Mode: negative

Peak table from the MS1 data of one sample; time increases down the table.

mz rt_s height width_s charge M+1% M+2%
164.833 633 1.3e1 6 - - -
151.876 633 1.2e1 6 - - -
101.935 633 1.0e1 4 - - -
162.841 634 3.9e1 5 - - -
195.808 634 3.5e1 8 - - -
170.833 634 1.8e1 5 - - -
249.150 634 1.4e1 6 - - -
186.853 634 7.7e0 6 - - -
112.983 634 7.1e0 7 - - -
201.798 634 6.1e0 8 - - -
159.868 634 1.5e1 6 - - -
122.894 634 6.8e0 8 - - -
102.948 635 2.3e1 9 - - -
145.931 635 9.4e0 7 - - -
207.839 635 1.4e1 4 - - -
103.922 635 1.1e1 3 - - -
173.872 635 7.1e0 3 - - -
379.222 635 5.1e0 5 - - -
136.892 636 1.3e1 4 - - -
339.191 636 1.2e1 6 - - -
199.851 636 8.2e0 9 - - -
722.372 636 5.1e0 3 - - -
167.865 636 3.0e0 5 - - -
165.856 636 4.1e0 4 - - -
195.811 637 3.1e1 7 - - -
418.969 637 1.4e1 3 - - -
405.267 637 3.2e1 8 - - -
163.860 637 1.6e1 10 - - -
164.839 637 1.4e1 4 - - -
127.871 638 3.0e1 11 - - -
186.860 638 7.6e0 2 - - -
176.855 638 6.1e0 4 - - -
197.805 639 3.8e1 9 - - -
172.830 639 2.2e1 7 - - -
207.830 639 1.0e1 6 - - -
183.012 640 1.3e1 8 - - -
168.837 640 2.1e1 15 - - -
485.286 640 1.2e1 3 - - -
157.866 640 8.1e0 9 - - -
199.805 641 2.9e1 4 - - -
102.951 641 2.1e1 4 - - -
125.926 641 1.3e1 9 - - -
134.985 641 1.1e1 6 - - -
153.879 641 7.7e0 5 - - -
100.930 642 2.4e1 23 - - -
199.800 642 1.8e1 8 - - -
103.921 642 1.1e1 7 - - -
181.841 642 5.0e0 5 - - -
125.871 642 4.0e1 17 - - -
162.982 643 1.1e1 3 - - -
114.939 643 1.1e1 6 - - -
150.911 643 4.1e0 4 - - -
161.858 643 1.9e1 6 - - -
187.973 643 7.1e0 6 - - -
206.973 644 1.8e1 8 - - -
339.199 644 1.4e1 7 - - -
265.151 644 1.3e1 5 - - -
112.987 644 6.1e0 3 - - -
164.834 645 1.1e1 4 - - -
197.809 645 4.0e1 6 - - -
114.932 645 1.1e1 3 - - -
134.989 645 1.1e1 9 - - -
190.928 645 7.1e0 4 - - -
179.838 646 1.1e1 6 - - -
214.816 646 2.0e0 5 - - -
162.838 647 3.4e1 11 - - -
170.835 647 2.3e1 4 - - -
118.991 647 6.9e0 4 - - -
101.934 648 6.1e0 7 - - -
201.800 648 6.1e0 6 - - -
118.901 649 6.1e0 4 - - -
125.876 649 3.6e1 4 - - -
141.866 649 1.5e1 6 - - -
144.917 650 1.2e1 5 - - -
173.872 651 1.0e1 16 - - -
144.924 651 5.1e0 5 - - -
128.928 651 3.4e0 7 - - -
190.864 651 3.0e0 3 - - -
160.841 652 3.2e1 14 - - -
127.871 652 2.9e1 14 - - -
102.950 653 1.8e1 8 - - -
129.871 653 8.1e0 6 - - -
164.833 654 1.3e1 9 - - -
406.261 654 9.1e0 9 - - -
117.925 654 2.4e1 10 - - -
207.840 654 1.3e1 6 - - -
114.937 654 1.2e1 4 - - -
195.812 655 4.2e1 11 - - -
199.799 655 2.2e1 6 - - -
485.279 655 1.0e1 9 - - -
146.936 655 9.1e0 6 - - -
134.891 656 2.5e1 10 - - -
206.971 656 1.1e1 8 - - -
151.874 656 8.0e0 3 - - -
118.992 656 7.1e0 3 - - -
125.875 657 4.1e1 4 - - -
112.986 657 9.1e0 4 - - -
170.832 657 2.8e1 8 - - -
117.929 657 2.4e1 13 - - -
159.863 657 1.2e1 6 - - -
